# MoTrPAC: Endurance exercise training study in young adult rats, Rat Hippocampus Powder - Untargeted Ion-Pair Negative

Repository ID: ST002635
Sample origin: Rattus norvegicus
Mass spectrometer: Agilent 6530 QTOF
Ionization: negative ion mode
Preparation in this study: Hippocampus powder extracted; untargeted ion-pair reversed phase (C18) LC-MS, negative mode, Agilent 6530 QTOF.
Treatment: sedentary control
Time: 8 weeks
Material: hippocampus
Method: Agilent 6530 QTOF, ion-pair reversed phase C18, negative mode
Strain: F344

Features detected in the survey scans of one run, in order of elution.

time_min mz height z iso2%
2.63 598.957 1.1e3 - -
2.63 422.996 1.1e3 - -
2.65 217.003 2.0e3 - -
2.65 538.994 1.6e3 - -
2.65 516.953 1.3e3 - -
2.65 498.984 1.2e3 - -
2.65 456.995 1.2e3 - -
2.65 674.941 1.0e3 - -
2.66 662.989 9.8e2 - -
2.68 558.967 1.6e3 - -
2.68 714.947 1.1e3 - -
2.68 734.926 1.1e3 - -
3.06 129.060 1.4e3 - -
3.10 102.976 1.5e3 - -
3.11 99.926 1.5e3 - -
3.21 516.955 1.1e3 - -
3.21 498.981 9.8e2 - -
3.23 216.854 2.1e3 - -
3.23 505.000 1.0e3 - -
3.26 616.918 1.0e3 - -
3.26 574.944 1.0e3 - -
3.26 234.975 9.7e2 - -
3.28 199.850 1.1e3 - -
3.28 1033.990 9.7e2 - -
3.30 558.965 9.9e2 - -
3.31 159.940 1.4e3 - -
3.36 638.971 9.5e2 - -
3.40 299.004 1.1e3 - -
3.41 598.957 1.1e3 - -
3.41 381.009 9.7e2 - -
3.43 1079.942 1.4e3 - -
3.48 141.017 1.1e3 - -
3.51 134.895 1.4e3 - -
3.56 436.109 1.8e3 - -
3.56 522.062 1.1e3 - -
3.56 966.001 1.1e3 - -
3.56 537.026 1.0e3 - -
3.58 337.062 1.4e3 - -
3.61 351.016 1.3e3 - -
3.63 216.962 1.8e3 - -
3.63 415.131 1.8e3 1 -
3.63 599.126 1.1e3 - -
3.64 243.977 1.3e3 - -
3.68 227.961 4.1e3 - -
3.68 100.934 3.5e3 1 -
3.69 349.019 1.8e3 1 65
3.71 293.099 1.4e3 - -
3.71 500.082 1.2e3 - -
3.73 415.128 1.5e3 - -
3.73 247.973 1.2e3 - -
3.73 185.972 1.0e3 - -
3.76 617.098 1.3e3 - -
3.78 184.972 3.3e3 - -
3.78 478.098 1.1e3 - -
3.79 315.081 2.5e3 - -
3.79 535.154 2.0e3 1 -
3.79 165.960 1.5e3 - -
3.81 246.973 3.7e3 - -
3.81 267.074 2.2e3 - -
3.81 181.977 1.2e3 - -
3.84 98.025 1.4e3 - -
3.88 353.028 1.6e3 - -
3.91 700.045 1.2e3 - -
3.91 516.048 9.9e2 - -
3.94 678.063 1.6e3 1 -
3.94 706.059 1.2e3 1 -
3.96 701.050 9.8e2 - -
3.98 346.011 1.5e3 - -
3.99 515.046 1.6e3 - -
3.99 891.059 1.1e3 1 -
3.99 537.028 9.8e2 - -
4.01 718.019 1.1e3 1 -
4.01 538.030 1.0e3 - -
4.03 722.029 9.6e2 - -
4.06 429.138 1.8e3 1 -
4.08 1079.941 1.3e3 1 -
4.11 1038.932 9.9e2 - -
4.13 116.929 4.8e3 - -
4.13 158.940 4.1e3 - -
4.13 118.927 9.6e2 - -
4.14 1033.989 1.6e3 - -
4.21 698.213 1.4e3 - -
4.21 586.108 9.8e2 - -
4.21 940.002 9.6e2 - -
4.23 601.070 1.5e3 - -
4.23 415.122 1.4e3 - -
4.23 88.041 1.0e3 - -
4.24 317.980 1.1e3 - -
4.26 125.966 3.5e3 - -
4.26 144.976 1.3e3 - -
4.26 322.983 1.3e3 - -
4.28 100.933 3.2e3 - -
4.28 622.003 1.3e3 1 -
4.28 113.927 1.2e3 - -
4.28 636.966 1.0e3 - -
4.29 133.924 1.5e3 - -
4.29 303.015 1.3e3 - -
4.31 436.053 3.6e3 1 -
4.31 318.987 1.5e3 - -
4.31 229.961 9.8e2 - -
4.33 130.929 1.0e3 - -
4.33 442.069 1.0e3 - -
4.34 320.988 1.5e3 1 -
4.41 498.172 2.0e3 1 -
4.48 365.136 1.8e3 - -
4.53 216.854 1.6e3 - -
4.64 117.929 1.2e3 - -
4.64 501.029 1.2e3 - -
4.64 199.851 1.2e3 - -
4.66 1040.038 2.1e3 - -
4.66 442.084 1.9e3 - -
4.66 1051.946 1.3e3 1 -
4.66 427.120 1.2e3 - -
4.66 351.133 1.1e3 - -
4.68 1122.958 1.1e3 - -
4.68 498.025 9.8e2 - -
4.69 1037.931 2.2e3 - -
4.69 404.063 1.1e3 - -
4.69 419.030 9.6e2 - -
4.71 164.071 1.5e3 - -
4.73 159.941 1.3e3 - -
4.73 504.040 9.5e2 - -
4.76 118.925 2.2e3 - -
4.76 234.976 1.0e3 - -
4.83 102.976 2.3e3 - -
4.84 130.945 2.5e3 - -
4.84 634.153 1.3e3 - -
4.84 603.041 1.2e3 - -
4.86 569.103 4.1e3 1 -
4.86 652.180 1.9e3 - -
4.86 141.017 1.5e3 - -
4.88 428.027 4.4e3 1 -
4.88 975.207 3.8e3 1 -
4.88 997.189 1.6e3 1 -
4.88 627.017 1.4e3 - -
4.88 601.039 1.2e3 - -
4.88 489.104 9.9e2 - -
4.89 645.088 2.1e3 1 -
4.89 585.073 1.3e3 - -
4.91 660.053 1.3e3 1 -
4.91 620.137 1.1e3 - -
4.93 488.104 2.8e3 - -
4.96 217.004 1.4e3 - -
5.01 1079.941 1.6e3 - -
5.01 529.926 1.1e3 - -
5.07 134.895 1.2e3 - -
5.09 511.949 9.7e2 - -
5.11 425.081 1.4e3 - -
5.16 742.149 9.7e2 - -
5.17 543.020 1.5e3 - -
5.17 558.992 1.4e3 - -
5.19 557.985 1.0e3 - -
5.19 1038.934 1.0e3 - -
5.21 891.113 3.7e3 1 -
5.21 966.002 1.3e3 - -
5.21 933.160 1.3e3 - -
5.21 556.971 1.0e3 - -
5.21 623.886 1.0e3 - -
5.22 544.979 2.0e3 1 -
5.22 580.976 1.0e3 - -
5.24 913.095 1.5e3 - -
5.24 467.036 1.4e3 - -
5.26 141.018 1.1e3 - -
5.31 99.926 1.7e3 - -
5.31 159.941 1.1e3 - -
5.32 779.119 1.0e3 - -
5.34 504.934 1.0e3 - -
5.37 333.059 2.5e3 - -
5.41 201.958 9.6e2 - -
5.42 687.069 1.1e3 - -
5.44 135.030 2.9e3 - -
5.46 433.038 1.4e3 - -
5.46 1080.942 1.1e3 - -
5.47 557.954 1.1e3 - -
5.51 449.974 1.8e3 - -
5.51 241.012 1.7e3 - -
5.51 210.044 1.6e3 - -
5.51 595.936 1.5e3 - -
5.52 435.958 3.4e3 1 -
5.52 517.977 2.0e3 - -
5.52 469.036 1.7e3 - -
5.52 696.971 1.1e3 - -
5.52 369.008 9.6e2 - -
5.54 465.066 3.4e3 - -
5.54 569.065 2.4e3 - -
5.54 558.988 1.0e3 - -
5.54 402.072 9.6e2 - -
5.56 499.966 2.6e3 - -
5.56 417.948 2.2e3 - -
5.56 347.025 2.0e3 - -
5.56 117.020 1.6e3 - -
5.56 728.909 1.4e3 - -
5.56 483.075 1.0e3 - -
5.56 777.031 9.9e2 - -
5.57 401.954 1.4e3 - -
5.57 59.014 1.4e3 - -
5.57 304.079 1.3e3 - -
5.57 500.977 1.2e3 - -
5.57 575.970 1.1e3 - -
5.57 659.019 1.0e3 - -
5.57 399.938 9.8e2 - -
5.59 189.004 2.1e3 - -
5.59 422.927 1.6e3 - -
5.59 471.053 1.3e3 - -
5.61 628.883 1.9e3 1 -
5.61 630.896 1.8e3 1 -
5.61 444.093 1.5e3 - -
5.61 447.017 1.2e3 - -
5.62 365.036 9.9e2 - -
5.64 596.944 2.2e3 - -
5.64 351.057 1.3e3 - -
5.64 647.136 1.1e3 - -
5.66 142.999 2.5e3 - -
5.66 494.020 1.9e3 - -
5.66 382.030 9.7e2 - -
5.67 112.989 2.2e3 - -
5.67 99.009 2.1e3 - -
5.67 115.004 1.9e3 - -
5.67 815.041 1.6e3 - -
5.67 645.121 1.6e3 1 -
5.67 723.976 1.5e3 1 -
5.69 690.024 1.2e3 - -
5.69 538.019 1.1e3 - -
5.71 584.103 1.2e3 - -
5.72 738.202 3.7e3 1 -
5.72 1109.306 1.4e3 1 -
5.72 813.025 1.2e3 - -
5.72 267.091 1.2e3 - -
5.74 516.007 2.3e3 - -
5.74 462.033 2.1e3 1 -
5.74 141.017 1.3e3 - -
5.76 721.963 1.5e3 - -
5.76 525.041 1.4e3 - -
5.76 940.000 9.7e2 - -
5.76 496.028 9.5e2 - -
5.81 57.035 1.3e3 - -
5.81 462.099 9.8e2 - -
5.82 385.062 1.3e3 - -
5.84 401.057 1.9e3 - -
5.84 423.040 1.5e3 - -
5.84 441.050 1.1e3 - -
5.86 196.028 2.2e3 - -
5.86 505.135 1.7e3 - -
5.86 367.052 1.5e3 - -
5.87 1023.978 3.1e3 1 -
5.87 522.108 3.0e3 - -
5.87 553.037 1.6e3 - -
5.87 554.045 1.5e3 - -
5.89 639.186 4.5e3 - -
5.89 129.020 4.1e3 - -
5.89 671.123 3.0e3 - -
5.89 102.976 2.6e3 - -
5.89 540.119 2.0e3 - -
5.89 1135.333 1.9e3 1 28
5.89 863.149 1.7e3 - -
5.89 437.071 1.3e3 - -
5.89 310.203 1.1e3 - -
5.91 87.009 4.2e3 - -
5.91 429.058 3.6e3 1 -
5.91 223.046 9.9e2 - -
5.92 800.002 2.4e3 - -
5.92 624.013 2.4e3 - -
5.92 298.024 2.1e3 - -
5.92 1112.023 1.7e3 - -
5.92 383.048 1.7e3 - -
5.92 343.020 1.6e3 - -
5.92 419.068 1.3e3 - -
5.92 702.027 1.0e3 - -
5.92 1130.038 9.9e2 - -
5.94 722.989 4.5e3 - -
5.94 820.966 2.4e3 1 -
5.94 602.030 2.2e3 - -
5.94 790.653 1.8e3 - -
5.94 625.013 1.7e3 - -
5.94 1017.970 1.5e3 - -
5.96 412.882 4.4e3 - -
5.96 541.789 4.1e3 1 -
5.96 888.632 3.4e3 - -
5.96 737.742 3.0e3 - -
5.96 414.859 2.4e3 - -
5.96 443.811 2.3e3 - -
5.96 610.811 1.4e3 - -
5.96 778.027 1.4e3 - -
5.96 828.747 1.2e3 - -
5.96 989.275 9.7e2 - -
5.96 294.928 9.5e2 - -
5.97 314.905 3.1e3 - -
5.97 684.831 2.2e3 - -
5.97 512.834 1.9e3 - -
5.97 484.090 1.2e3 - -
5.99 618.161 2.9e3 1 -
5.99 716.138 2.6e3 - -
5.99 510.859 1.8e3 - -
5.99 688.073 1.5e3 - -
5.99 590.095 1.1e3 - -
5.99 608.837 1.1e3 - -
6.01 857.703 1.9e3 - -
6.01 836.098 1.4e3 - -
6.01 388.065 1.3e3 - -
6.02 343.996 2.2e3 - -
6.02 956.680 1.3e3 - -
6.02 216.930 1.1e3 - -
6.02 561.930 1.0e3 - -
6.04 526.824 4.6e3 - -
6.04 842.737 3.5e3 - -
6.04 434.863 1.8e3 - -
6.04 428.850 1.8e3 - -
6.04 762.734 1.2e3 - -
6.06 428.846 2.0e3 - -
6.06 728.794 1.4e3 - -
6.07 136.892 4.4e3 - -
6.07 630.819 3.2e3 - -
6.07 646.784 2.5e3 - -
6.07 135.895 1.9e3 - -
6.09 532.841 3.5e3 - -
6.09 864.719 1.8e3 - -
6.09 611.145 1.3e3 - -
6.11 962.695 1.1e3 - -
6.12 652.800 1.1e3 - -
6.12 553.139 9.5e2 - -
6.14 750.780 1.1e3 - -
6.16 124.992 1.9e3 - -
6.16 792.871 1.3e3 - -
6.17 694.893 2.3e3 - -
6.17 596.917 2.0e3 - -
6.17 574.937 2.0e3 - -
6.17 688.877 1.2e3 - -
6.17 912.831 1.1e3 - -
6.19 808.834 1.3e3 - -
6.21 476.960 3.1e3 - -
6.21 1132.939 1.3e3 - -
6.21 612.883 9.7e2 - -
6.22 736.988 3.3e3 1 -
6.22 541.035 2.7e3 1 -
6.22 476.957 2.3e3 - -
6.22 779.083 2.1e3 - -
6.22 1019.000 1.9e3 - -
6.22 752.955 1.7e3 - -
6.22 357.000 1.5e3 - -
6.24 1061.093 2.7e3 1 -
6.24 899.040 1.8e3 - -
6.24 970.888 1.5e3 - -
6.24 878.928 1.1e3 - -
6.24 774.937 1.1e3 - -
6.24 132.901 1.0e3 - -
6.24 1181.050 9.4e2 - -
6.26 850.930 1.7e3 - -
6.26 660.993 1.7e3 - -
6.26 378.982 1.5e3 - -
6.26 1012.981 1.4e3 - -
6.26 590.900 1.1e3 - -
6.26 1040.982 1.1e3 - -
6.26 823.043 9.8e2 - -
6.27 758.970 3.3e3 - -
6.27 856.947 2.5e3 - -
6.27 921.023 2.4e3 - -
6.27 976.906 1.5e3 - -
6.27 814.851 1.4e3 - -
6.27 155.866 1.1e3 - -
6.27 894.896 9.9e2 - -
6.29 259.023 4.9e3 - -
6.29 153.869 1.6e3 - -
6.31 872.912 1.2e3 - -
6.32 1083.074 1.2e3 - -
6.32 1154.923 9.6e2 - -
6.32 1138.958 9.4e2 - -
6.34 521.059 1.4e3 - -
6.34 640.015 1.4e3 - -
6.36 195.811 2.6e3 - -
6.36 197.808 2.2e3 - -
6.36 199.805 1.6e3 - -
6.36 654.976 1.2e3 - -
6.41 243.967 9.6e2 - -
6.42 1017.972 2.9e3 - -
6.42 1037.930 2.3e3 - -
6.42 1049.038 1.2e3 - -
6.49 489.042 1.9e3 - -
6.51 328.937 1.4e3 - -
6.52 406.317 1.4e3 - -
6.52 831.072 1.2e3 - -
6.54 549.063 2.8e3 1 -
6.54 579.072 1.9e3 - -
6.55 419.049 1.4e3 - -
6.55 801.063 1.2e3 - -
6.57 358.948 1.7e3 - -
6.57 525.069 1.2e3 - -
6.59 89.025 3.3e3 - -
6.59 579.076 1.3e3 - -
6.59 660.995 9.6e2 - -
6.60 201.038 1.3e3 - -
6.60 541.034 1.2e3 - -
6.60 531.061 9.6e2 - -
6.64 116.929 1.1e3 - -
6.65 1037.933 1.5e3 - -
6.65 96.970 1.2e3 - -
6.67 713.047 2.0e3 - -
6.67 647.013 1.8e3 - -
6.67 550.996 1.6e3 - -
6.67 964.915 1.3e3 - -
6.67 471.001 1.1e3 - -
